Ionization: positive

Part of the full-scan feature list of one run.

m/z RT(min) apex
337.274 7.23 6.8e4
931.643 7.23 5.4e4
456.404 7.24 2.8e5
508.371 7.24 1.7e5
441.782 7.25 4.1e4
510.391 7.25 2.7e5
379.286 7.26 2.3e5
482.420 7.26 1.5e5
209.120 7.26 4.2e4
401.267 7.26 9.0e4
532.378 7.26 8.4e4
527.316 7.27 5.5e4
279.233 7.28 1.2e5
548.297 7.28 6.6e4
526.314 7.29 3.0e5
492.345 7.31 2.0e5
197.121 7.32 2.0e5
337.274 7.33 6.4e5
263.237 7.33 5.7e5
245.227 7.33 3.2e5
374.258 7.33 3.1e5
439.237 7.33 1.7e5
551.396 7.33 1.2e5
366.270 7.33 5.4e4
319.194 7.33 5.0e4
377.268 7.33 3.8e5
355.286 7.33 2.7e5
405.300 7.34 4.1e4
492.345 7.42 2.2e5
538.386 7.43 8.2e4
373.213 7.46 1.8e5
725.553 7.46 8.9e4
329.250 7.46 2.2e6
367.194 7.46 2.3e5
311.238 7.46 1.5e5
780.550 7.46 1.2e5
385.167 7.46 1.2e5
804.548 7.46 8.9e4
808.577 7.46 8.6e4
329.577 7.46 4.1e4
84.959 7.51 7.8e5
214.091 7.51 4.1e4
381.300 7.53 5.8e4
237.222 7.54 4.7e4
742.496 7.55 3.3e5
714.468 7.56 5.0e5
307.131 7.56 1.3e5
735.398 7.56 8.0e5
473.193 7.56 4.5e5
719.801 7.56 1.6e5
720.042 7.56 1.0e5
719.696 7.57 4.1e5
719.909 7.57 1.4e5
741.402 7.57 1.3e5
719.424 7.57 6.1e6
305.251 7.58 6.2e6
717.409 7.58 2.1e6
287.239 7.58 8.3e5
269.227 7.58 2.9e5
343.196 7.58 1.8e5
305.566 7.58 1.5e5
221.154 7.58 1.3e5
259.170 7.58 8.5e4
717.678 7.58 7.9e4
733.378 7.58 7.2e4
235.169 7.58 6.8e4
349.211 7.59 2.5e5
361.167 7.59 1.9e5
306.572 7.59 5.8e4
480.345 7.60 8.4e4
313.275 7.61 1.8e5
368.426 7.61 5.4e4
331.266 7.65 7.5e5
375.228 7.67 8.8e4
263.237 7.68 1.5e6
782.565 7.68 1.5e6
780.545 7.68 7.0e5
804.549 7.68 6.4e5
808.577 7.68 5.3e5
245.227 7.68 4.3e5
758.567 7.68 2.4e5
337.169 7.68 2.2e5
778.534 7.68 2.0e5
832.578 7.68 1.2e5
828.547 7.68 1.1e5
349.273 7.68 1.0e5
782.845 7.68 5.2e4
752.526 7.68 4.5e4
725.554 7.69 5.8e5
760.580 7.69 3.9e5
806.564 7.69 3.8e5
703.572 7.69 2.3e5
786.595 7.69 1.8e5
756.551 7.69 1.1e5
325.211 7.69 5.8e4
830.559 7.69 4.3e4
766.569 7.69 4.2e4
339.291 7.71 3.3e5
265.253 7.71 1.1e5
357.302 7.71 1.6e5
